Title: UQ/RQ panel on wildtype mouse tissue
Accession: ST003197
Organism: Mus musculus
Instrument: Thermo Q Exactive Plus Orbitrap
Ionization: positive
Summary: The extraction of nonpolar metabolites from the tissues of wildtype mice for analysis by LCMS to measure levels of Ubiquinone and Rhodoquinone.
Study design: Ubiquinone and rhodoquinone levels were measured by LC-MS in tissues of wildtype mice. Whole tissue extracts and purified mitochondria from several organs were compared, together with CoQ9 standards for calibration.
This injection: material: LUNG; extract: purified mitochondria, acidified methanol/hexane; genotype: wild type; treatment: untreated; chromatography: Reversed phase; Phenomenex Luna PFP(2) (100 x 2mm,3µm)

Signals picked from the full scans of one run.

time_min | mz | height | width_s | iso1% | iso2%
5.11 | 775.595 | 4.3e4 | 4 | - | -
5.11 | 871.727 | 4.1e4 | 14 | 79 | 55
5.11 | 796.540 | 3.0e4 | 16 | - | -
5.11 | 884.195 | 2.7e4 | 5 | - | -
5.11 | 845.718 | 2.7e4 | 12 | - | -
5.11 | 680.651 | 2.6e4 | 4 | - | -
5.11 | 666.642 | 2.4e4 | 10 | - | -
5.11 | 673.516 | 2.0e4 | 9 | 36 | -
5.11 | 759.599 | 1.9e4 | 9 | - | -
5.11 | 715.510 | 1.8e4 | 3 | - | -
5.12 | 815.673 | 4.8e4 | 12 | - | -
5.12 | 864.785 | 3.9e4 | 5 | - | -
5.12 | 653.636 | 3.8e4 | 14 | - | -
5.12 | 900.752 | 3.2e4 | 6 | - | -
5.12 | 750.691 | 3.0e4 | 7 | - | -
5.12 | 848.788 | 2.8e4 | 10 | - | -
5.12 | 828.720 | 2.7e4 | 3 | - | -
5.12 | 790.712 | 2.1e4 | 10 | - | -
5.12 | 956.780 | 1.8e4 | 9 | - | -
5.12 | 724.525 | 1.7e4 | 13 | - | -
5.12 | 800.685 | 1.5e4 | 4 | - | -
5.13 | 743.634 | 5.3e4 | 2 | - | -
5.13 | 942.732 | 4.2e4 | 9 | - | -
5.13 | 764.702 | 3.9e4 | 15 | - | -
5.13 | 679.480 | 3.2e4 | 10 | - | -
5.13 | 787.673 | 3.1e4 | 2 | - | -
5.13 | 705.514 | 3.0e4 | 6 | 58 | -
5.13 | 754.662 | 2.8e4 | 11 | - | -
5.13 | 792.719 | 2.6e4 | 4 | - | -
5.13 | 690.636 | 2.3e4 | 17 | - | -
5.13 | 760.679 | 2.0e4 | 4 | - | -
5.13 | 791.561 | 1.8e4 | 8 | - | -
5.13 | 720.540 | 1.7e4 | 2 | - | -
5.13 | 660.581 | 1.5e4 | 4 | - | -
5.13 | 717.538 | 1.4e4 | 6 | - | -
5.14 | 786.646 | 4.5e4 | 4 | - | -
5.14 | 942.743 | 4.0e4 | 8 | - | -
5.14 | 688.528 | 3.3e4 | 4 | - | -
5.14 | 755.685 | 2.9e4 | 13 | - | -
5.14 | 945.716 | 2.7e4 | 4 | - | -
5.14 | 846.747 | 2.6e4 | 23 | - | -
5.14 | 752.701 | 2.4e4 | 9 | - | -
5.14 | 648.456 | 2.1e4 | 7 | - | -
5.14 | 798.686 | 1.9e4 | 7 | - | -
5.14 | 954.787 | 1.7e4 | 6 | - | -
5.14 | 751.705 | 1.5e4 | 7 | - | -
5.14 | 693.471 | 1.4e4 | 7 | - | -
5.15 | 795.702 | 4.8e4 | 3 | - | -
5.15 | 714.576 | 4.6e4 | 2 | - | -
5.15 | 921.730 | 4.3e4 | 8 | - | -
5.15 | 729.550 | 3.9e4 | 4 | - | -
5.15 | 730.564 | 3.9e4 | 17 | - | -
5.15 | 899.754 | 3.4e4 | 13 | - | -
5.15 | 816.672 | 2.9e4 | 7 | - | -
5.15 | 766.687 | 2.7e4 | 4 | - | -
5.15 | 776.584 | 2.6e4 | 5 | - | -
5.15 | 755.539 | 2.6e4 | 5 | - | -
5.15 | 669.417 | 2.5e4 | 8 | - | -
5.15 | 635.562 | 1.6e4 | 2 | - | -
5.16 | 863.750 | 5.3e4 | 3 | - | -
5.16 | 736.671 | 3.3e4 | 6 | 48 | -
5.16 | 848.776 | 2.4e4 | 6 | - | -
5.16 | 913.219 | 2.1e4 | 7 | - | -
5.16 | 774.592 | 1.9e4 | 13 | - | -
5.16 | 679.675 | 1.4e4 | 8 | - | -
5.17 | 785.627 | 5.9e4 | 4 | - | -
5.17 | 669.538 | 5.1e4 | 4 | - | -
5.17 | 688.652 | 3.4e4 | 4 | - | -
5.17 | 833.723 | 3.2e4 | 8 | - | -
5.17 | 689.643 | 2.9e4 | 6 | - | -
5.17 | 969.769 | 2.0e4 | 5 | - | -
5.17 | 749.541 | 1.9e4 | 10 | - | -
5.17 | 776.458 | 1.7e4 | 9 | 69 | -
5.18 | 941.734 | 5.8e4 | 10 | - | -
5.18 | 641.590 | 4.2e4 | 14 | - | -
5.18 | 967.779 | 3.0e4 | 6 | - | -
5.18 | 781.688 | 2.9e4 | 17 | - | -
5.18 | 757.680 | 2.5e4 | 14 | 59 | -
5.18 | 759.223 | 1.5e4 | 34 | - | -
5.19 | 827.723 | 5.7e4 | 11 | - | -
5.19 | 706.674 | 3.6e4 | 17 | - | -
5.19 | 814.655 | 3.0e4 | 4 | - | -
5.19 | 704.523 | 2.8e4 | 16 | - | -
5.19 | 748.706 | 2.8e4 | 8 | - | -
5.19 | 690.646 | 2.2e4 | 9 | - | -
5.19 | 924.779 | 2.1e4 | 3 | - | -
5.19 | 724.669 | 2.0e4 | 13 | - | -
5.19 | 942.244 | 1.9e4 | 6 | - | -
5.19 | 959.741 | 1.7e4 | 12 | - | -
5.19 | 674.502 | 1.5e4 | 5 | 47 | -
5.19 | 695.556 | 1.4e4 | 5 | - | -
5.19 | 781.418 | 1.4e4 | 2 | - | -
5.20 | 920.726 | 5.2e4 | 12 | - | -
5.20 | 879.755 | 5.2e4 | 5 | - | -
5.20 | 688.537 | 4.0e4 | 3 | - | -
5.20 | 703.533 | 3.4e4 | 7 | - | -
5.20 | 907.657 | 3.1e4 | 10 | - | -
5.20 | 900.769 | 2.7e4 | 4 | - | -
5.20 | 711.644 | 2.5e4 | 6 | - | -
5.20 | 643.611 | 2.1e4 | 4 | - | -
5.20 | 684.635 | 2.0e4 | 6 | - | -
5.20 | 608.394 | 1.5e4 | 16 | - | -
5.20 | 674.645 | 1.5e4 | 8 | - | -
5.21 | 992.766 | 4.5e4 | 5 | - | -
5.21 | 635.467 | 2.6e4 | 3 | - | -
5.21 | 801.687 | 2.4e4 | 9 | - | -
5.21 | 657.595 | 2.4e4 | 6 | - | -
5.21 | 788.602 | 2.3e4 | 6 | - | -
5.21 | 746.688 | 2.0e4 | 13 | 69 | -
5.21 | 691.646 | 2.0e4 | 13 | - | -
5.22 | 813.664 | 5.9e4 | 9 | - | -
5.22 | 854.735 | 5.8e4 | 6 | - | -
5.22 | 750.721 | 3.4e4 | 17 | - | -
5.22 | 783.692 | 2.9e4 | 29 | - | -
5.22 | 993.785 | 2.9e4 | 4 | - | -
5.22 | 762.548 | 2.2e4 | 9 | - | -
5.22 | 830.662 | 2.1e4 | 6 | - | -
5.22 | 720.672 | 1.9e4 | 9 | - | -
5.22 | 615.484 | 1.9e4 | 10 | - | -
5.22 | 729.651 | 1.8e4 | 10 | - | -
5.22 | 654.610 | 1.8e4 | 7 | - | -
5.22 | 749.698 | 1.7e4 | 11 | - | -
5.22 | 642.596 | 1.6e4 | 10 | - | -
5.22 | 697.635 | 1.4e4 | 4 | - | -
5.22 | 802.706 | 1.4e4 | 12 | - | -
5.22 | 629.592 | 1.4e4 | 5 | - | -
5.23 | 837.754 | 4.1e4 | 4 | - | -
5.23 | 923.760 | 3.4e4 | 9 | - | -
5.23 | 933.701 | 2.6e4 | 3 | - | -
5.23 | 844.676 | 2.5e4 | 6 | - | -
5.23 | 746.557 | 2.0e4 | 15 | - | -
5.23 | 770.671 | 1.9e4 | 15 | - | -
5.23 | 737.684 | 1.6e4 | 4 | - | -
5.24 | 794.700 | 5.2e4 | 7 | - | -
5.24 | 838.716 | 4.4e4 | 3 | - | -
5.24 | 792.580 | 2.5e4 | 22 | - | -
5.24 | 792.730 | 1.5e4 | 10 | - | -
5.24 | 743.655 | 1.4e4 | 5 | - | -
5.24 | 691.519 | 1.4e4 | 9 | - | -
5.24 | 957.770 | 1.4e4 | 7 | - | -
5.25 | 799.641 | 5.0e4 | 5 | 74 | -
5.25 | 795.698 | 4.4e4 | 7 | 63 | -
5.25 | 663.642 | 3.1e4 | 9 | - | -
5.25 | 877.752 | 2.7e4 | 3 | - | -
5.25 | 714.644 | 2.2e4 | 13 | - | -
5.25 | 784.697 | 2.1e4 | 8 | - | -
5.25 | 691.660 | 2.1e4 | 9 | - | -
5.25 | 971.259 | 1.8e4 | 6 | 180 | -
5.25 | 739.676 | 1.8e4 | 5 | - | -
5.25 | 789.614 | 1.7e4 | 6 | - | -
5.25 | 740.666 | 1.6e4 | 13 | - | -
5.25 | 765.709 | 1.4e4 | 6 | - | -
5.26 | 662.648 | 5.2e4 | 9 | - | -
5.26 | 933.825 | 3.4e4 | 4 | 73 | -
5.26 | 872.754 | 3.2e4 | 9 | - | -
5.26 | 822.738 | 2.9e4 | 9 | - | -
5.26 | 859.727 | 2.5e4 | 3 | - | -
5.26 | 722.653 | 1.9e4 | 6 | - | -
5.26 | 729.631 | 1.7e4 | 7 | - | -
5.27 | 938.774 | 5.8e4 | 26 | 83 | -
5.27 | 907.801 | 5.6e4 | 6 | - | -
5.27 | 876.766 | 4.3e4 | 4 | - | -
5.27 | 928.753 | 3.5e4 | 9 | - | -
5.27 | 898.756 | 3.5e4 | 19 | - | -
5.27 | 710.506 | 3.2e4 | 2 | - | -
5.27 | 806.763 | 3.1e4 | 6 | - | -
5.27 | 774.610 | 2.4e4 | 2 | - | -
5.27 | 777.584 | 2.1e4 | 20 | - | -
5.27 | 693.458 | 1.7e4 | 3 | - | -
5.27 | 996.786 | 1.7e4 | 8 | 70 | -
5.27 | 756.682 | 1.7e4 | 5 | - | -
5.27 | 817.637 | 1.7e4 | 9 | - | -
5.27 | 718.670 | 1.4e4 | 14 | - | -
5.27 | 621.623 | 1.4e4 | 4 | - | -
5.28 | 921.716 | 5.7e4 | 4 | - | -
5.28 | 768.676 | 5.5e4 | 7 | - | -
5.28 | 880.769 | 5.3e4 | 15 | - | -
5.28 | 881.747 | 4.6e4 | 3 | - | -
5.28 | 773.619 | 4.6e4 | 5 | - | -
5.28 | 970.762 | 4.4e4 | 12 | 74 | -
5.28 | 850.748 | 4.3e4 | 8 | 58 | -
5.28 | 927.715 | 3.4e4 | 4 | - | -
5.28 | 713.650 | 3.2e4 | 14 | - | -
5.28 | 731.495 | 2.7e4 | 10 | - | -
5.28 | 727.463 | 2.3e4 | 20 | - | -
5.28 | 964.712 | 2.2e4 | 4 | - | -
5.28 | 975.740 | 2.2e4 | 7 | 74 | -
5.28 | 953.730 | 2.2e4 | 6 | - | -
5.28 | 903.759 | 2.1e4 | 5 | - | -
5.28 | 776.571 | 1.7e4 | 9 | - | -
5.28 | 754.643 | 1.4e4 | 4 | - | -
5.28 | 761.578 | 1.4e4 | 5 | - | -
5.28 | 743.430 | 1.4e4 | 34 | - | -
5.29 | 644.622 | 6.1e4 | 7 | 56 | 36
5.29 | 947.710 | 4.8e4 | 9 | 58 | 77
5.29 | 658.612 | 4.8e4 | 4 | - | -
5.29 | 812.701 | 3.3e4 | 3 | - | -
5.29 | 659.614 | 3.3e4 | 9 | 47 | -
5.29 | 929.728 | 2.8e4 | 5 | - | -
5.29 | 699.624 | 2.2e4 | 10 | - | -
5.29 | 926.760 | 2.1e4 | 4 | - | -
5.29 | 797.702 | 2.1e4 | 17 | - | -
5.29 | 719.543 | 2.0e4 | 33 | - | -
5.29 | 955.749 | 1.7e4 | 7 | - | -
5.29 | 954.745 | 1.6e4 | 4 | - | -
5.30 | 853.723 | 3.3e4 | 9 | - | -
5.30 | 679.486 | 3.3e4 | 7 | - | -
5.30 | 656.619 | 3.3e4 | 6 | - | -
5.30 | 858.691 | 3.1e4 | 9 | - | -
5.30 | 631.626 | 2.9e4 | 3 | - | -
5.30 | 734.703 | 2.8e4 | 10 | 70 | -
5.30 | 787.648 | 2.6e4 | 10 | - | -
5.30 | 820.738 | 2.5e4 | 3 | - | -
5.30 | 948.696 | 2.3e4 | 5 | - | -
5.30 | 683.553 | 2.2e4 | 4 | - | -
5.30 | 627.468 | 1.8e4 | 9 | - | -
5.30 | 717.556 | 1.6e4 | 29 | - | -
5.30 | 837.598 | 1.4e4 | 6 | - | -
5.30 | 701.659 | 1.4e4 | 7 | - | -
5.31 | 696.654 | 3.5e4 | 15 | - | -
5.31 | 783.704 | 2.7e4 | 7 | - | -
5.31 | 753.505 | 2.4e4 | 15 | 35 | -
5.31 | 823.737 | 2.3e4 | 19 | - | -
5.31 | 850.266 | 2.1e4 | 6 | 50 | -
5.31 | 848.278 | 1.9e4 | 3 | 85 | -
5.31 | 643.513 | 1.5e4 | 14 | - | -
5.32 | 874.765 | 4.1e4 | 10 | - | -
5.32 | 788.695 | 3.5e4 | 5 | 68 | -
5.32 | 680.652 | 2.8e4 | 15 | - | -
5.32 | 702.658 | 1.7e4 | 10 | - | -
5.33 | 788.677 | 4.6e4 | 5 | - | -
5.33 | 946.754 | 3.1e4 | 4 | - | -
5.33 | 680.671 | 3.0e4 | 9 | 43 | -
5.33 | 938.290 | 2.7e4 | 5 | - | -
5.33 | 939.287 | 2.6e4 | 2 | 94 | 52
5.33 | 611.614 | 2.3e4 | 55 | - | -
5.33 | 790.715 | 2.1e4 | 6 | - | -
5.33 | 951.690 | 1.8e4 | 9 | - | -
5.33 | 703.667 | 1.6e4 | 6 | - | -
5.34 | 720.690 | 4.6e4 | 8 | 38 | 44
5.34 | 848.761 | 4.4e4 | 12 | - | -
5.34 | 666.680 | 4.1e4 | 8 | 42 | -
5.34 | 762.669 | 4.0e4 | 5 | 56 | -
5.34 | 910.735 | 3.5e4 | 4 | - | -
5.34 | 796.544 | 3.0e4 | 5 | - | -
5.34 | 669.427 | 2.9e4 | 9 | - | -
5.34 | 769.690 | 2.9e4 | 6 | - | -
5.34 | 873.760 | 2.7e4 | 11 | - | -
5.34 | 995.802 | 2.6e4 | 4 | - | -
5.34 | 835.582 | 2.4e4 | 5 | - | -
5.34 | 819.614 | 2.3e4 | 12 | - | -
5.34 | 706.695 | 2.2e4 | 10 | - | -
5.34 | 836.588 | 2.1e4 | 21 | - | -
5.34 | 903.730 | 1.9e4 | 6 | - | -
5.34 | 661.493 | 1.7e4 | 17 | - | -
5.34 | 744.581 | 1.5e4 | 7 | - | -
5.36 | 829.733 | 4.6e4 | 14 | - | -
5.36 | 859.686 | 4.0e4 | 7 | - | -
5.36 | 764.699 | 2.7e4 | 9 | - | -
5.36 | 847.745 | 2.6e4 | 13 | - | -
5.36 | 619.425 | 1.8e4 | 6 | - | -
5.36 | 756.671 | 1.6e4 | 6 | - | -
5.36 | 682.657 | 1.4e4 | 10 | - | -
5.36 | 974.747 | 1.4e4 | 5 | - | -
5.37 | 741.591 | 3.5e4 | 5 | 50 | -
5.37 | 926.778 | 2.6e4 | 8 | - | -
5.37 | 798.699 | 2.4e4 | 7 | - | -
5.37 | 875.762 | 2.4e4 | 14 | - | -
5.37 | 690.196 | 2.3e4 | 5 | 41 | -
5.37 | 879.748 | 2.3e4 | 6 | - | -
5.37 | 804.739 | 1.9e4 | 23 | - | -
5.37 | 700.546 | 1.8e4 | 7 | - | -
5.37 | 725.645 | 1.6e4 | 5 | - | -
5.38 | 898.719 | 5.6e4 | 6 | - | -
5.38 | 817.459 | 4.5e4 | 19 | - | -
5.38 | 601.517 | 3.7e4 | 7 | 43 | -
5.38 | 899.742 | 3.7e4 | 3 | - | -
5.38 | 688.522 | 3.5e4 | 13 | - | -
5.38 | 748.719 | 3.3e4 | 10 | - | -
5.38 | 830.755 | 3.0e4 | 4 | - | -
5.38 | 821.743 | 2.4e4 | 5 | - | -
5.38 | 738.542 | 2.3e4 | 23 | - | -
5.38 | 733.551 | 1.8e4 | 17 | - | -
5.38 | 749.712 | 1.7e4 | 22 | - | -
5.38 | 854.582 | 1.6e4 | 17 | - | -
5.38 | 818.718 | 1.5e4 | 7 | - | -
5.39 | 881.777 | 5.3e4 | 7 | - | -
5.39 | 755.666 | 2.8e4 | 12 | - | -
5.39 | 739.670 | 2.0e4 | 15 | - | -
5.39 | 749.555 | 1.6e4 | 6 | - | -
5.39 | 753.675 | 1.5e4 | 6 | - | -
5.39 | 751.713 | 1.4e4 | 17 | - | -
5.40 | 736.656 | 4.3e4 | 5 | 62 | -
5.40 | 716.552 | 3.7e4 | 132 | - | -
5.40 | 817.698 | 2.4e4 | 10 | - | -
5.40 | 645.499 | 2.2e4 | 52 | - | -
5.40 | 752.697 | 1.4e4 | 9 | - | -
5.41 | 771.656 | 5.0e4 | 5 | 53 | -
5.41 | 872.694 | 4.2e4 | 10 | - | -
5.41 | 861.764 | 4.1e4 | 6 | - | -
5.41 | 715.581 | 3.8e4 | 5 | - | -
5.41 | 952.709 | 2.9e4 | 5 | 82 | -
5.41 | 751.531 | 2.3e4 | 14 | - | -
5.41 | 623.382 | 2.2e4 | 6 | - | -
5.41 | 826.709 | 2.1e4 | 5 | - | -
5.41 | 731.568 | 1.9e4 | 3 | - | -
5.41 | 807.694 | 1.9e4 | 4 | - | -
5.41 | 976.751 | 1.5e4 | 10 | - | -
5.42 | 635.651 | 5.2e4 | 9 | - | -
5.42 | 907.664 | 4.9e4 | 4 | 52 | -
5.42 | 822.732 | 4.5e4 | 12 | - | -
5.42 | 821.727 | 4.4e4 | 6 | - | -
5.42 | 732.543 | 4.1e4 | 24 | - | -
5.42 | 815.677 | 4.1e4 | 9 | - | -
5.42 | 933.680 | 3.2e4 | 6 | - | -
5.42 | 695.445 | 3.2e4 | 4 | 35 | -
5.42 | 808.721 | 3.1e4 | 4 | 48 | -
5.42 | 642.500 | 3.1e4 | 5 | - | -
5.42 | 799.696 | 3.0e4 | 7 | - | -
5.42 | 980.741 | 2.7e4 | 6 | - | -
5.42 | 641.479 | 2.5e4 | 14 | - | -
5.42 | 728.599 | 2.3e4 | 3 | - | -
5.42 | 846.646 | 2.3e4 | 7 | - | -
5.42 | 835.746 | 2.2e4 | 11 | - | -
5.42 | 791.555 | 2.0e4 | 28 | - | -
5.42 | 781.701 | 1.9e4 | 16 | - | -
5.42 | 699.406 | 1.7e4 | 62 | 48 | -
5.42 | 617.492 | 1.6e4 | 9 | - | -
5.43 | 658.641 | 5.4e4 | 7 | 49 | -
5.43 | 845.670 | 4.1e4 | 4 | - | -
5.43 | 948.714 | 2.0e4 | 4 | - | -
5.43 | 706.684 | 1.8e4 | 6 | 45 | -
5.43 | 851.762 | 1.7e4 | 7 | - | -
5.43 | 692.692 | 1.7e4 | 7 | - | -
5.44 | 812.714 | 2.2e4 | 6 | - | -
5.44 | 774.586 | 1.9e4 | 73 | - | -
5.44 | 982.278 | 1.4e4 | 43 | - | -
5.44 | 752.707 | 1.4e4 | 6 | - | -
5.46 | 666.695 | 4.1e4 | 3 | - | -
5.46 | 697.563 | 3.5e4 | 4 | 71 | -
5.46 | 796.529 | 3.2e4 | 5 | 46 | -
5.46 | 834.740 | 3.0e4 | 2 | - | -
5.46 | 669.622 | 2.5e4 | 17 | - | -
5.46 | 611.608 | 2.5e4 | 7 | - | -
5.46 | 835.591 | 2.2e4 | 6 | - | -
5.46 | 963.695 | 2.1e4 | 4 | - | -
5.46 | 723.487 | 1.9e4 | 4 | - | -
5.46 | 733.541 | 1.8e4 | 17 | - | -
5.46 | 622.616 | 1.8e4 | 7 | - | -
5.46 | 674.509 | 1.6e4 | 41 | - | -
5.46 | 667.684 | 1.6e4 | 7 | - | -
5.46 | 958.793 | 1.5e4 | 4 | - | -
5.47 | 994.787 | 3.7e4 | 5 | - | -
5.47 | 881.771 | 3.7e4 | 7 | - | -
5.47 | 679.482 | 3.4e4 | 18 | - | -
5.47 | 810.553 | 2.9e4 | 23 | - | -
5.47 | 806.744 | 2.6e4 | 3 | - | -
5.47 | 778.746 | 2.2e4 | 6 | - | -
5.47 | 775.574 | 2.1e4 | 24 | - | -
5.47 | 762.701 | 2.0e4 | 9 | - | -
5.47 | 741.673 | 1.7e4 | 20 | - | -
5.47 | 724.514 | 1.6e4 | 10 | - | -
5.47 | 784.576 | 1.5e4 | 7 | - | -
5.47 | 786.585 | 1.4e4 | 5 | - | -
5.48 | 766.529 | 4.8e4 | 195 | - | -
5.48 | 935.701 | 4.8e4 | 14 | 56 | -
5.48 | 989.696 | 4.7e4 | 4 | 68 | -
5.48 | 744.536 | 4.2e4 | 7 | 57 | -
5.48 | 974.726 | 4.0e4 | 6 | - | -
5.48 | 710.511 | 3.2e4 | 90 | - | -
5.48 | 746.550 | 3.0e4 | 9 | - | -
5.48 | 828.715 | 2.7e4 | 11 | - | -
5.48 | 874.781 | 2.4e4 | 6 | - | -
5.48 | 996.795 | 2.3e4 | 4 | - | -
5.48 | 933.695 | 1.7e4 | 4 | - | -
5.48 | 956.798 | 1.6e4 | 9 | - | -
5.48 | 803.497 | 1.5e4 | 6 | - | -
5.48 | 978.738 | 1.5e4 | 5 | - | -
5.48 | 824.742 | 1.4e4 | 4 | - | -
5.48 | 745.665 | 1.4e4 | 6 | - | -
5.49 | 884.691 | 5.6e4 | 8 | - | -
5.49 | 973.736 | 5.1e4 | 6 | - | -
5.49 | 743.542 | 3.9e4 | 6 | - | -
5.49 | 788.604 | 2.6e4 | 12 | - | -
5.49 | 801.486 | 2.6e4 | 4 | - | -
5.49 | 734.713 | 2.6e4 | 6 | - | -
5.49 | 811.729 | 2.5e4 | 12 | - | -
5.49 | 747.536 | 1.9e4 | 4 | - | -
5.49 | 861.623 | 1.8e4 | 6 | - | -
5.49 | 650.867 | 1.8e4 | 3 | - | -
5.49 | 981.281 | 1.8e4 | 47 | - | -
5.49 | 722.704 | 1.6e4 | 14 | 52 | -
5.49 | 774.727 | 1.6e4 | 20 | - | -
5.49 | 746.693 | 1.5e4 | 9 | 64 | -
5.49 | 980.279 | 1.5e4 | 46 | - | -
5.49 | 955.663 | 1.4e4 | 4 | - | -
5.50 | 688.509 | 3.2e4 | 10 | - | -
5.50 | 742.539 | 2.9e4 | 6 | - | -
5.50 | 879.773 | 2.5e4 | 3 | - | -
5.50 | 820.750 | 1.9e4 | 18 | - | -
